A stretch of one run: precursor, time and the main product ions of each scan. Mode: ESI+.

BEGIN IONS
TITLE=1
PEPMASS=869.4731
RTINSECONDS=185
95.0103 95
105.1186 113
116.0760 113
228.1374 106
244.1611 248
269.2079 111
283.0206 106
304.1553 106
316.1627 111
325.1799 104
328.2189 100
338.1353 102
348.1286 114
358.2233 123
367.1300 114
380.0935 132
393.1795 118
409.2007 113
444.1908 98
451.1727 158
501.1832 111
525.1927 111
534.3112 104
551.3070 104
569.4335 107
575.2162 118
625.6440 128
639.3737 139
656.2911 125
666.3001 100
672.8121 98
685.2439 100
705.3979 109
736.1470 137
755.3090 104
869.4750 999
END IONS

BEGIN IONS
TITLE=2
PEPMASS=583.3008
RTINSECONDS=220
129.1027 109
129.1214 67
132.1037 86
143.1225 121
155.0798 82
186.0874 78
188.0739 70
189.1225 64
191.0874 63
200.1393 83
201.1211 119
225.9836 72
226.1175 265
229.1160 68
260.1617 69
295.1262 70
320.1835 63
339.2115 89
345.1787 74
356.1885 66
357.2121 999
358.2146 210
383.1834 104
385.2029 82
414.2392 69
426.2281 74
441.2669 79
453.2541 72
454.2328 107
455.2371 70
455.8842 76
471.2592 92
472.2574 83
479.2516 111
509.7729 65
556.2709 79
END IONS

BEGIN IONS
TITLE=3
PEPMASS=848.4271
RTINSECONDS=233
86.0939 145
120.0829 176
185.0710 131
186.1245 211
210.8647 166
215.0943 209
216.0984 153
244.1325 151
313.1198 143
314.1583 141
316.1910 133
328.1852 243
394.2524 172
429.2007 162
431.6739 189
443.2112 211
491.2825 305
514.2955 149
542.2809 365
543.2787 155
552.3215 207
564.2837 162
564.3456 166
579.3429 135
616.2943 153
670.8459 151
673.8180 149
683.2732 170
697.2541 137
724.3882 137
807.9906 141
844.4504 176
845.4184 139
846.4708 999
846.8876 166
848.4276 232
END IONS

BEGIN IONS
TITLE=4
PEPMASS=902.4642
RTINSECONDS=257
172.1083 31
196.9321 30
203.1409 28
226.1201 59
227.1225 47
233.0999 30
234.9367 31
300.1467 28
357.1606 32
357.2126 999
358.2144 353
358.2672 29
359.2153 49
443.2670 28
470.2933 75
471.2727 38
541.3010 42
565.7530 30
572.6440 29
577.3152 30
585.3044 29
659.3239 29
664.5764 31
692.2755 29
724.3497 63
726.3970 28
751.8704 31
762.2074 28
797.4011 33
801.3854 38
836.9137 66
837.4095 102
837.9155 50
855.3890 31
893.4650 33
902.4612 170
END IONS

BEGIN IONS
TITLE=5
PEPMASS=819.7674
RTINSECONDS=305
87.0519 120
132.0768 103
161.0879 99
166.9944 98
181.1044 113
231.1072 113
244.0887 103
295.1362 101
318.1696 108
325.1609 99
344.1715 110
355.2647 214
356.2672 171
373.2715 999
373.3335 133
374.2803 91
375.2757 113
391.2832 211
392.2843 153
393.2894 103
402.2134 115
413.2608 136
427.2202 101
459.1622 89
531.2227 98
568.2949 96
596.2532 101
601.2048 96
615.4228 92
617.7971 113
650.3862 103
675.3763 91
683.1165 89
696.3611 89
722.5159 105
737.2954 98
END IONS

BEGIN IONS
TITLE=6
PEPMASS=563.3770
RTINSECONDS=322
72.9127 99
84.0770 95
86.0958 99
112.0846 88
120.0786 88
131.0806 104
147.8294 154
149.0136 94
156.0991 85
177.1238 108
184.0665 106
200.1846 90
214.1625 106
215.1703 86
230.1567 102
231.1802 90
233.0488 127
235.1108 90
250.8813 115
263.1467 99
276.1010 88
296.1451 124
297.0763 86
300.1886 95
309.1473 102
322.9751 101
360.1667 102
409.1729 106
421.2923 88
444.2246 106
452.2842 106
463.3469 97
464.2931 101
465.3216 99
484.2360 108
563.3749 999
END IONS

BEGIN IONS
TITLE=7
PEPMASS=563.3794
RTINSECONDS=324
72.8822 99
86.0959 131
95.0860 113
113.0929 95
120.0612 101
130.0857 104
147.1125 119
148.8973 93
149.0163 115
158.0899 97
159.1113 88
173.1385 88
216.1513 102
220.1354 90
223.0056 102
227.9726 92
233.1127 101
245.0966 108
279.1783 128
281.2113 97
341.0369 97
341.9075 113
349.9303 92
359.1601 90
386.1795 106
396.6524 108
406.4354 115
421.2028 106
428.9899 115
461.1120 99
463.3387 113
516.2979 101
537.2614 92
546.7439 119
559.2483 104
563.3804 999
END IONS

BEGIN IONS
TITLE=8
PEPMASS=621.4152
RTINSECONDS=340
95.0818 130
112.0780 188
130.9915 128
135.0356 161
144.9334 111
155.9076 149
159.0908 140
178.1169 118
230.1109 195
241.1934 135
276.2094 164
281.9644 130
287.1451 130
298.9424 116
311.2297 130
326.6681 125
330.3756 125
350.1413 135
369.2120 123
389.0863 125
392.2177 125
407.0356 137
447.7373 130
449.2192 113
457.0389 113
469.0242 142
473.1619 164
477.1440 120
478.0085 125
481.2257 135
512.9459 128
547.2398 135
564.4438 149
613.3482 125
617.3325 128
621.4166 999
END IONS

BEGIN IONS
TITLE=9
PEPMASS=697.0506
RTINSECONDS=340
144.0827 195
175.1222 236
197.1268 524
206.7938 184
223.1950 171
225.1146 187
242.1483 467
243.1357 358
247.1510 272
277.1502 298
293.1130 200
327.2432 236
336.6874 171
337.7023 231
355.2783 184
383.6979 182
386.2265 226
401.2041 221
406.1925 195
415.2278 283
484.2773 361
485.2729 182
487.8504 189
488.2540 999
488.3427 171
489.2604 651
559.2935 604
559.3626 215
560.2977 265
561.2866 197
597.3505 249
644.3566 291
648.3514 228
657.3470 200
672.3804 210
673.3824 213
END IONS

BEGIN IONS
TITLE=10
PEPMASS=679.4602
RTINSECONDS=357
86.0975 150
127.0919 104
153.0492 150
159.1085 154
171.0546 129
173.1277 102
197.9546 100
209.0959 118
213.1656 118
217.1310 125
219.2187 145
227.1745 118
273.1425 168
325.2185 102
337.1379 134
337.2036 123
353.2096 102
357.0944 127
374.0715 109
382.1812 152
437.2215 120
443.2526 143
458.5493 177
479.1266 118
496.0782 116
500.1688 125
509.2747 114
523.2854 118
524.3181 107
547.0745 148
572.3304 118
606.3878 139
619.1075 109
657.3606 118
675.3665 125
679.4572 999
END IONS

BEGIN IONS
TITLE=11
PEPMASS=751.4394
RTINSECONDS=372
110.0668 61
120.0817 77
152.9851 72
177.1658 84
215.1406 73
223.1029 71
234.7995 76
246.9635 86
250.1162 64
256.0392 72
267.1988 71
274.0003 68
277.1683 75
299.1384 123
299.1727 61
301.2186 67
335.1767 90
336.1855 65
337.2462 69
339.2432 80
392.2885 69
413.6595 86
431.2091 84
437.1929 999
438.1981 424
439.1979 61
491.2899 69
561.0721 67
569.2049 61
617.1596 64
623.1545 72
624.6987 69
627.1406 67
637.1163 63
701.9850 78
718.2632 85
END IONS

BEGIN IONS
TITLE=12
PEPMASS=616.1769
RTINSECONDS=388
56.0016 83
212.1106 73
223.0973 80
223.1537 83
231.1256 73
245.1211 92
272.1087 81
280.1386 76
298.0465 91
300.8914 72
321.2588 84
332.2250 73
333.0843 72
346.8687 70
361.0233 70
379.9346 77
399.9565 84
448.2597 78
449.2535 87
465.0340 78
487.2104 74
487.7634 96
505.1473 70
515.3401 88
519.1649 77
521.3004 77
525.1016 73
557.1618 178
558.1647 157
569.2959 73
580.4534 98
613.5116 77
614.1909 124
614.3342 80
614.4088 78
616.1785 999
END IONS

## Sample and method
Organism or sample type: Mus musculus
MS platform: maXis
Study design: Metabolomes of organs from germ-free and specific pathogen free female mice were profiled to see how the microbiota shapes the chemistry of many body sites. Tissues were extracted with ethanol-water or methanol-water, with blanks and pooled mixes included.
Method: extraction methanol-water (1:1); C18 positive ESI
Sex: female
Extract: methanol-water (1:1)
Genotype: specific pathogen free
Health: healthy
Dataset: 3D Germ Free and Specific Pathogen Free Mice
